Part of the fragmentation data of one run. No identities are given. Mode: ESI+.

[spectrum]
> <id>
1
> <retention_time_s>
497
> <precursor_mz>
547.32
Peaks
529.420:100%,
530.325:48%,
417.303:22%,
487.314:20%,
459.315:16%,
511.249:14%,
528.617:13%,
489.381:11%,
512.271:11%,
503.291:10%,
359.096:6%,
447.307:6%,
361.277:6%,
538.954:6%

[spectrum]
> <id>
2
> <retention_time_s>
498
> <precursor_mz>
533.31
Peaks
515.281:100%,
524.778:68%,
516.394:34%,
473.210:29%,
403.165:19%,
445.149:17%,
475.313:16%,
497.410:12%,
498.283:11%,
471.501:11%,
521.874:10%,
487.372:10%,
419.228:9%,
433.333:9%

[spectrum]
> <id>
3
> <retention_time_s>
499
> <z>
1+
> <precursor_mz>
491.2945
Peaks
474.372:100%,
475.280:66%,
473.395:53%,
457.264:30%,
483.685:25%,
432.290:24%,
362.223:22%,
456.318:17%,
157.145:17%,
403.362:15%,
123.075:14%,
434.281:14%,
113.109:12%,
404.407:11%

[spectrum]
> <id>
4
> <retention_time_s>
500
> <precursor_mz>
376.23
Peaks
359.214:100%,
157.077:60%,
341.199:37%,
99.057:36%,
358.356:28%,
113.128:11%,
316.288:10%,
97.082:10%,
357.401:10%,
299.231:9%,
169.188:8%,
123.039:7%,
141.156:7%,
115.136:6%

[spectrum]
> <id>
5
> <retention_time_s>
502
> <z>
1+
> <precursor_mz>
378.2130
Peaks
360.349:100%,
361.294:85%,
99.133:49%,
157.166:42%,
115.152:40%,
318.236:24%,
141.112:23%,
248.239:23%,
123.155:19%,
359.334:19%,
195.225:19%,
113.144:17%,
111.110:16%,
196.233:13%

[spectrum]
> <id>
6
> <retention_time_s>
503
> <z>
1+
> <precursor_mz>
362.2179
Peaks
345.238:100%,
344.283:36%,
99.064:17%,
326.984:14%,
157.197:13%,
101.063:11%,
113.072:10%,
97.109:10%,
302.304:9%,
343.299:8%,
115.133:7%,
243.237:6%,
111.152:5%,
141.187:5%

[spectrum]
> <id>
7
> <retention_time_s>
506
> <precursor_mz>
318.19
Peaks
301.172:100%,
157.063:35%,
99.039:23%,
97.068:14%,
243.191:9%,
169.128:9%,
283.048:9%,
109.067:8%,
113.085:7%,
115.095:7%,
101.058:6%,
127.020:5%,
95.121:5%,
165.143:5%

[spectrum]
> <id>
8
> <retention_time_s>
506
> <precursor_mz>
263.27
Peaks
132.139:100%,
104.992:9%,
245.154:7%,
245.227:4%,
245.118:4%,
245.191:4%,
123.081:3%,
217.159:3%,
137.096:3%,
203.107:3%,
217.122:3%,
227.143:3%,
109.101:3%,
123.117:3%

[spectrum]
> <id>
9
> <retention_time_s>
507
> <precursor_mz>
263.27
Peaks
132.129:100%,
245.173:26%,
203.155:3%,
146.161:3%,
221.230:3%,
217.221:3%,
205.138:2%,
227.161:2%,
235.192:2%,
189.101:1%,
151.143:1%,
135.154:1%

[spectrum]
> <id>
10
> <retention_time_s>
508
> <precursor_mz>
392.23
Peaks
374.305:100%,
375.257:84%,
357.223:30%,
148.994:29%,
113.044:26%,
373.348:21%,
157.079:21%,
99.018:18%,
332.328:17%,
279.221:13%,
262.200:13%,
150.086:13%,
280.209:13%,
97.117:12%

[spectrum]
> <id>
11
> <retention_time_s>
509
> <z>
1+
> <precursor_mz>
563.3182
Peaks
545.470:100%,
503.415:44%,
544.605:33%,
546.413:32%,
505.371:23%,
527.501:21%,
475.319:20%,
433.367:20%,
501.466:14%,
517.417:13%,
528.355:12%,
463.389:10%,
554.181:9%,
319.202:9%

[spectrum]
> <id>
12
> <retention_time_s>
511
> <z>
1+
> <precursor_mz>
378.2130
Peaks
360.329:100%,
361.203:78%,
99.071:60%,
115.140:54%,
157.097:48%,
248.177:31%,
141.078:30%,
111.097:27%,
123.093:26%,
113.129:26%,
101.087:21%,
195.103:21%,
343.315:20%,
342.399:18%

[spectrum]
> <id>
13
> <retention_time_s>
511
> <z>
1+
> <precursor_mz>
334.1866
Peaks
317.185:100%,
316.099:68%,
97.045:26%,
101.029:26%,
171.141:24%,
299.250:23%,
115.131:21%,
169.113:20%,
113.083:18%,
99.100:17%,
157.051:17%,
274.236:16%,
215.229:16%,
167.105:13%

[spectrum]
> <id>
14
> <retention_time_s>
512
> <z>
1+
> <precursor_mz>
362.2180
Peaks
345.194:100%,
344.411:43%,
99.124:16%,
157.106:14%,
97.046:14%,
343.279:13%,
101.034:13%,
113.058:12%,
327.234:11%,
132.158:9%,
111.067:8%,
123.066:8%,
302.259:7%,
115.108:7%

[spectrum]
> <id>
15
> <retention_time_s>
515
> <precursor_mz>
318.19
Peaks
301.147:100%,
157.053:40%,
99.025:21%,
97.052:14%,
300.323:13%,
243.101:9%,
169.133:9%,
283.201:8%,
115.019:8%,
101.060:7%,
109.111:7%,
113.078:6%,
125.024:6%,
183.153:5%

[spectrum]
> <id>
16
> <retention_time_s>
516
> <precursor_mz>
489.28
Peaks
471.393:100%,
480.789:99%,
472.316:56%,
429.295:17%,
401.175:15%,
359.271:15%,
454.305:14%,
431.266:12%,
453.407:12%,
445.336:10%,
470.416:9%,
283.179:7%,
457.427:7%,
375.135:7%

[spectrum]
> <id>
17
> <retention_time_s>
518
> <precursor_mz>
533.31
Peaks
515.410:100%,
524.859:89%,
516.354:45%,
473.319:28%,
403.248:22%,
498.396:17%,
514.615:17%,
445.366:16%,
497.433:14%,
475.403:13%,
343.310:9%,
433.411:9%,
521.711:8%,
457.473:8%

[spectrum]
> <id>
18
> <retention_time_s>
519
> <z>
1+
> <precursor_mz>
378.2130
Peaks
361.193:100%,
360.301:98%,
99.097:53%,
115.047:49%,
157.077:40%,
113.013:38%,
248.125:37%,
123.164:35%,
97.089:35%,
343.234:31%,
359.375:30%,
141.070:29%,
195.232:27%,
101.115:27%

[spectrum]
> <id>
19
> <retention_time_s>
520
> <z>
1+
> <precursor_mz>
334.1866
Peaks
317.246:100%,
316.287:60%,
101.097:39%,
169.138:26%,
115.107:25%,
299.278:21%,
215.231:18%,
123.161:18%,
171.208:17%,
149.183:16%,
167.165:16%,
111.126:15%,
109.140:13%,
157.121:13%

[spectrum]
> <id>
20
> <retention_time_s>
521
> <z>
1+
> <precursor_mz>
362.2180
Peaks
345.189:100%,
344.336:39%,
99.042:22%,
112.990:18%,
97.103:17%,
327.258:16%,
157.091:13%,
101.064:12%,
123.072:8%,
115.051:8%,
111.087:7%,
302.119:7%,
326.284:7%,
215.108:6%

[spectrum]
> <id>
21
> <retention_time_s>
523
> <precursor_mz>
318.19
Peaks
301.191:100%,
157.016:35%,
99.055:21%,
300.251:15%,
97.130:15%,
283.142:10%,
169.104:10%,
243.050:8%,
109.098:7%,
113.148:6%,
155.166:6%,
115.136:6%,
95.107:6%,
125.129:5%

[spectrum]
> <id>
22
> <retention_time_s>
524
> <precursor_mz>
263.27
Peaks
132.139:100%,
245.154:8%,
104.992:7%,
245.227:4%,
245.118:4%,
123.081:3%,
245.191:3%,
217.123:3%,
217.160:3%,
203.107:3%,
175.111:3%,
137.096:3%,
109.101:3%,
151.076:3%

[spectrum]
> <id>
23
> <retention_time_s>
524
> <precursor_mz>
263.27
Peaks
132.111:100%,
245.179:26%,
217.150:3%,
205.208:2%,
146.187:2%,
203.094:2%,
227.154:2%,
221.137:2%,
235.191:2%,
246.207:1%,
151.113:1%,
135.064:1%,
189.138:1%,
123.147:1%

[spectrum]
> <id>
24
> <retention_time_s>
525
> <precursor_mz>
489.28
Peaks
471.400:100%,
480.811:81%,
472.306:42%,
429.298:16%,
359.340:15%,
431.363:14%,
470.377:11%,
454.358:11%,
401.260:10%,
453.246:9%,
443.377:9%,
445.255:8%,
357.223:7%,
412.324:6%

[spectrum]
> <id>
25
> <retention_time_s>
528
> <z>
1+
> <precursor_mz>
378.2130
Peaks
360.308:100%,
361.271:79%,
99.053:53%,
157.035:42%,
97.060:41%,
115.126:34%,
113.066:32%,
248.205:25%,
123.080:25%,
343.311:22%,
141.126:22%,
318.227:22%,
101.104:20%,
359.358:19%

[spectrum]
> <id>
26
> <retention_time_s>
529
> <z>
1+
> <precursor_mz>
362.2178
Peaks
345.161:100%,
344.249:28%,
99.036:13%,
113.046:13%,
123.062:12%,
97.120:11%,
327.218:9%,
101.051:9%,
157.061:8%,
115.121:6%,
302.333:6%,
111.073:5%,
215.159:5%,
181.183:4%

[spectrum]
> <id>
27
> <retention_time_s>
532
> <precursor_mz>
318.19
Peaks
301.170:100%,
157.053:38%,
99.081:21%,
283.190:11%,
169.092:9%,
109.143:8%,
101.131:8%,
115.157:7%,
113.035:7%,
243.228:7%,
125.093:5%,
127.096:5%,
123.117:5%,
141.114:5%

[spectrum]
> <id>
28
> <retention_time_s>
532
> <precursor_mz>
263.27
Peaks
132.139:100%,
245.154:9%,
104.992:8%,
245.117:5%,
245.227:4%,
217.159:3%,
217.123:3%,
203.107:3%,
137.096:3%,
245.191:3%,
123.080:3%,
205.123:3%,
123.117:2%,
221.117:2%

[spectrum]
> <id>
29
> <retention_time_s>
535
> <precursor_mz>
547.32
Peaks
529.425:100%,
530.335:67%,
417.307:22%,
487.385:21%,
489.305:14%,
459.262:14%,
528.566:14%,
512.318:11%,
486.772:11%,
511.380:10%,
473.321:9%,
503.202:9%,
447.299:7%,
538.992:7%

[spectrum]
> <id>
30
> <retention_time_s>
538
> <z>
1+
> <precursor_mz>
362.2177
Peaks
345.148:100%,
344.186:52%,
99.010:19%,
327.257:14%,
113.141:13%,
157.011:12%,
101.032:11%,
302.204:11%,
115.128:10%,
95.132:8%,
304.286:7%,
111.123:7%,
232.267:7%,
132.174:7%

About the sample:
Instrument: LTQ Velos ETD
Run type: blank
Method: LC-MS/MS lipidomics positive mode
Study: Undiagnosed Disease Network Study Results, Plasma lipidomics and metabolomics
